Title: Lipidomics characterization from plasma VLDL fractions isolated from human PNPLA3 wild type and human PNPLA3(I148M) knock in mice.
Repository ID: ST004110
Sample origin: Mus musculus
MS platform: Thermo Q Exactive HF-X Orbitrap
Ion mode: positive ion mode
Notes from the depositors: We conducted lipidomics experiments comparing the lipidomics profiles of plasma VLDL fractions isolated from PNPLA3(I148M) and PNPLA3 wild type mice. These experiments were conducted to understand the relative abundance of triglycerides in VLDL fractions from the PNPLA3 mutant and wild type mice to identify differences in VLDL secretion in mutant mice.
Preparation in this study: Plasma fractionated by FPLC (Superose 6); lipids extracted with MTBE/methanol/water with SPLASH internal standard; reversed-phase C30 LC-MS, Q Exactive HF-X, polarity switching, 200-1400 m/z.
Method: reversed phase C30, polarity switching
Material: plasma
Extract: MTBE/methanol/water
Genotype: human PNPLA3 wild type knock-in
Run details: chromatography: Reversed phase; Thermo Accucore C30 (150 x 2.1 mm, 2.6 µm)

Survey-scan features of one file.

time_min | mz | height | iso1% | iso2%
20.77 | 344.2279 | 3.3e5 | - | -
20.77 | 415.3032 | 3.0e5 | - | -
20.77 | 717.7235 | 2.3e5 | - | -
20.77 | 295.2128 | 2.1e5 | - | -
20.77 | 269.1606 | 2.0e5 | - | -
20.77 | 211.9408 | 1.8e5 | - | -
20.78 | 689.6923 | 2.6e5 | - | -
20.78 | 457.2772 | 2.5e5 | - | -
20.78 | 373.1831 | 2.4e5 | - | -
20.78 | 240.1453 | 2.1e5 | - | -
20.78 | 254.1610 | 2.0e5 | - | -
20.80 | 934.7868 | 4.0e5 | - | -
20.80 | 601.5191 | 3.9e5 | - | -
20.80 | 241.0955 | 3.3e5 | - | -
20.80 | 661.6613 | 2.5e5 | - | -
20.81 | 1055.8962 | 3.7e5 | - | -
20.81 | 899.8928 | 3.7e5 | - | -
20.81 | 248.1240 | 2.7e5 | - | -
20.81 | 265.2386 | 2.6e5 | - | -
20.81 | 340.3322 | 2.5e5 | - | -
20.81 | 217.1201 | 1.8e5 | - | -
20.83 | 589.6033 | 3.7e5 | - | -
20.83 | 270.2426 | 3.5e5 | - | -
20.83 | 214.1298 | 3.5e5 | - | -
20.83 | 229.1659 | 3.2e5 | - | -
20.83 | 223.1176 | 3.0e5 | - | -
20.83 | 291.2538 | 2.7e5 | - | -
20.83 | 351.3298 | 2.4e5 | - | -
20.83 | 283.1871 | 2.3e5 | - | -
20.83 | 421.3518 | 2.1e5 | - | -
20.83 | 243.1563 | 2.1e5 | - | -
20.83 | 338.2173 | 2.0e5 | - | -
20.83 | 313.9959 | 1.9e5 | - | -
20.83 | 301.4878 | 1.8e5 | - | -
20.83 | 248.1867 | 1.8e5 | - | -
20.83 | 240.1528 | 1.6e5 | - | -
20.84 | 748.5248 | 3.9e5 | - | -
20.84 | 563.5332 | 2.8e5 | - | -
20.84 | 968.8853 | 2.7e5 | - | -
20.84 | 453.3982 | 2.2e5 | - | -
20.84 | 282.1175 | 2.2e5 | - | -
20.84 | 323.1453 | 2.1e5 | - | -
20.84 | 226.1297 | 1.7e5 | - | -
20.84 | 320.2559 | 1.6e5 | - | -
20.85 | 993.7805 | 4.1e5 | - | -
20.85 | 276.1067 | 3.6e5 | - | -
20.85 | 771.6698 | 2.5e5 | - | -
20.85 | 248.1352 | 2.4e5 | - | -
20.85 | 957.8250 | 2.2e5 | - | -
20.85 | 309.1305 | 2.2e5 | - | -
20.85 | 268.1397 | 2.2e5 | - | -
20.85 | 267.1566 | 2.1e5 | - | -
20.85 | 791.6891 | 2.0e5 | - | -
20.85 | 216.1456 | 1.7e5 | - | -
20.87 | 991.7692 | 4.2e5 | - | -
20.87 | 746.6607 | 2.8e5 | - | -
20.87 | 679.6350 | 2.5e5 | - | -
20.87 | 269.1603 | 1.5e5 | - | -
20.88 | 260.1353 | 3.5e5 | - | -
20.88 | 259.1400 | 3.0e5 | - | -
20.88 | 249.1552 | 2.3e5 | - | -
20.88 | 706.5878 | 2.3e5 | - | -
20.88 | 295.2126 | 2.2e5 | - | -
20.90 | 759.6735 | 2.4e5 | - | -
20.90 | 307.2490 | 2.2e5 | - | -
20.90 | 245.1357 | 1.6e5 | - | -
20.91 | 339.3452 | 3.9e5 | - | -
20.91 | 390.2978 | 2.4e5 | - | -
20.91 | 235.1300 | 2.2e5 | - | -
20.91 | 246.1204 | 2.1e5 | - | -
20.91 | 281.1596 | 1.8e5 | - | -
20.91 | 210.0985 | 1.7e5 | - | -
20.93 | 815.7840 | 4.6e5 | - | -
20.93 | 204.1594 | 2.6e5 | - | -
20.93 | 230.9423 | 2.5e5 | - | -
20.93 | 325.1615 | 2.1e5 | - | -
20.93 | 295.2491 | 2.0e5 | - | -
20.93 | 945.7222 | 1.7e5 | - | -
20.93 | 230.9492 | 1.7e5 | - | -
20.93 | 270.1423 | 1.6e5 | - | -
20.93 | 254.1610 | 1.4e5 | - | -
20.94 | 705.5861 | 4.2e5 | - | -
20.94 | 816.7860 | 4.2e5 | - | -
20.94 | 230.6913 | 4.0e5 | - | -
20.94 | 808.7398 | 3.8e5 | 69 | -
20.94 | 230.6985 | 2.6e5 | - | -
20.94 | 290.2337 | 2.5e5 | - | -
20.94 | 221.1012 | 2.1e5 | - | -
20.94 | 645.6658 | 2.1e5 | - | -
20.94 | 313.9962 | 1.8e5 | - | -
20.94 | 978.8170 | 1.8e5 | - | -
20.94 | 469.3932 | 1.7e5 | - | -
20.96 | 943.7197 | 4.3e5 | - | -
20.96 | 280.0966 | 3.6e5 | - | -
20.96 | 477.4778 | 1.5e5 | - | -
20.97 | 376.3185 | 4.7e5 | - | -
20.97 | 344.1761 | 2.7e5 | - | -
20.97 | 385.2926 | 2.3e5 | - | -
20.97 | 213.0867 | 2.1e5 | - | -
20.97 | 659.6038 | 1.8e5 | - | -
20.97 | 266.1475 | 1.7e5 | - | -
20.97 | 457.2775 | 1.7e5 | - | -
20.97 | 320.2557 | 1.5e5 | - | -
20.99 | 761.6728 | 2.3e5 | - | -
20.99 | 289.1621 | 2.3e5 | - | -
21.00 | 277.2385 | 3.8e5 | - | -
21.00 | 957.8243 | 2.7e5 | - | -
21.00 | 770.6906 | 1.8e5 | - | -
21.00 | 294.9388 | 1.6e5 | - | -
21.02 | 685.4356 | 3.5e5 | 46 | -
21.02 | 696.6285 | 3.2e5 | - | -
21.02 | 406.3107 | 2.2e5 | - | -
21.02 | 331.2090 | 1.9e5 | - | -
21.02 | 343.2240 | 1.8e5 | - | -
21.02 | 311.2557 | 1.6e5 | - | -
21.02 | 432.2383 | 1.6e5 | - | -
21.02 | 327.1776 | 1.5e5 | - | -
21.03 | 955.7688 | 3.2e5 | 64 | -
21.03 | 839.7099 | 3.1e5 | - | -
21.03 | 341.2662 | 2.9e5 | - | -
21.03 | 415.3030 | 2.8e5 | - | -
21.03 | 437.1934 | 2.4e5 | - | -
21.03 | 240.1705 | 1.9e5 | - | -
21.03 | 301.1620 | 1.8e5 | - | -
21.05 | 709.6133 | 3.6e5 | - | -
21.05 | 266.1727 | 2.5e5 | - | -
21.05 | 702.5369 | 1.7e5 | - | -
21.05 | 766.7174 | 1.5e5 | - | -
21.05 | 278.1602 | 1.5e5 | - | -
21.05 | 341.1569 | 1.5e5 | - | -
21.05 | 257.1360 | 1.4e5 | - | -
21.06 | 268.1097 | 4.7e5 | - | -
21.06 | 1021.8538 | 2.8e5 | - | -
21.06 | 713.6560 | 2.3e5 | - | -
21.06 | 268.1762 | 2.2e5 | - | -
21.06 | 231.1199 | 2.1e5 | - | -
21.06 | 265.2387 | 1.9e5 | - | -
21.06 | 814.7142 | 1.8e5 | - | -
21.06 | 204.1237 | 1.7e5 | - | -
21.08 | 989.8634 | 2.3e5 | - | -
21.08 | 287.1465 | 2.2e5 | - | -
21.08 | 266.1965 | 2.1e5 | - | -
21.08 | 243.1565 | 2.1e5 | - | -
21.08 | 337.2343 | 1.8e5 | - | -
21.09 | 254.0940 | 4.3e5 | - | -
21.09 | 409.3121 | 3.0e5 | - | -
21.09 | 945.7310 | 2.4e5 | - | -
21.09 | 291.2536 | 1.5e5 | - | -
21.10 | 339.1391 | 3.1e5 | - | -
21.10 | 224.6917 | 2.6e5 | - | -
21.10 | 224.6980 | 1.8e5 | - | -
21.10 | 675.6580 | 1.8e5 | - | -
21.10 | 757.6928 | 1.5e5 | - | -
21.10 | 231.1955 | 1.5e5 | - | -
21.12 | 976.8303 | 4.3e5 | 78 | -
21.12 | 227.1754 | 3.4e5 | - | -
21.12 | 369.2978 | 2.3e5 | - | -
21.12 | 313.1167 | 2.0e5 | - | -
21.12 | 232.1545 | 2.0e5 | - | -
21.12 | 453.3252 | 1.9e5 | - | -
21.13 | 212.1492 | 3.5e5 | - | -
21.13 | 384.3471 | 3.2e5 | - | -
21.13 | 266.1475 | 2.2e5 | - | -
21.15 | 203.1390 | 4.7e5 | - | -
21.15 | 229.1991 | 4.6e5 | - | -
21.15 | 415.2113 | 3.4e5 | - | -
21.15 | 647.6269 | 3.2e5 | - | -
21.15 | 244.1656 | 3.2e5 | - | -
21.15 | 265.0907 | 3.2e5 | - | -
21.15 | 571.4603 | 2.7e5 | - | -
21.15 | 338.2172 | 2.4e5 | - | -
21.16 | 931.8672 | 4.6e5 | - | -
21.16 | 786.6855 | 3.8e5 | - | -
21.16 | 617.6344 | 3.6e5 | - | -
21.16 | 279.0933 | 3.0e5 | - | -
21.16 | 591.5653 | 2.5e5 | - | -
21.18 | 785.6865 | 4.3e5 | - | -
21.18 | 505.5092 | 3.9e5 | - | -
21.18 | 855.7327 | 3.7e5 | - | -
21.18 | 425.3662 | 3.5e5 | - | -
21.18 | 293.2697 | 3.0e5 | - | -
21.18 | 211.1805 | 2.8e5 | - | -
21.19 | 512.3007 | 4.2e5 | - | -
21.19 | 549.4865 | 4.1e5 | - | -
21.19 | 359.1674 | 4.1e5 | - | -
21.19 | 231.1591 | 3.7e5 | - | -
21.19 | 235.1301 | 2.3e5 | - | -
21.21 | 665.5989 | 4.2e5 | - | -
21.22 | 944.8409 | 4.7e5 | - | -
21.22 | 684.6119 | 3.8e5 | - | -
21.22 | 283.1869 | 2.5e5 | - | -
21.23 | 301.4869 | 3.8e5 | - | -
21.25 | 339.0513 | 4.2e5 | - | -
21.25 | 201.1597 | 3.9e5 | - | -
21.25 | 231.0934 | 3.8e5 | - | -
21.26 | 976.8500 | 3.8e5 | - | -
21.26 | 239.0801 | 3.8e5 | - | -
21.26 | 556.4415 | 3.3e5 | - | -
21.28 | 212.4389 | 3.7e5 | - | -
21.28 | 227.1866 | 2.8e5 | - | -
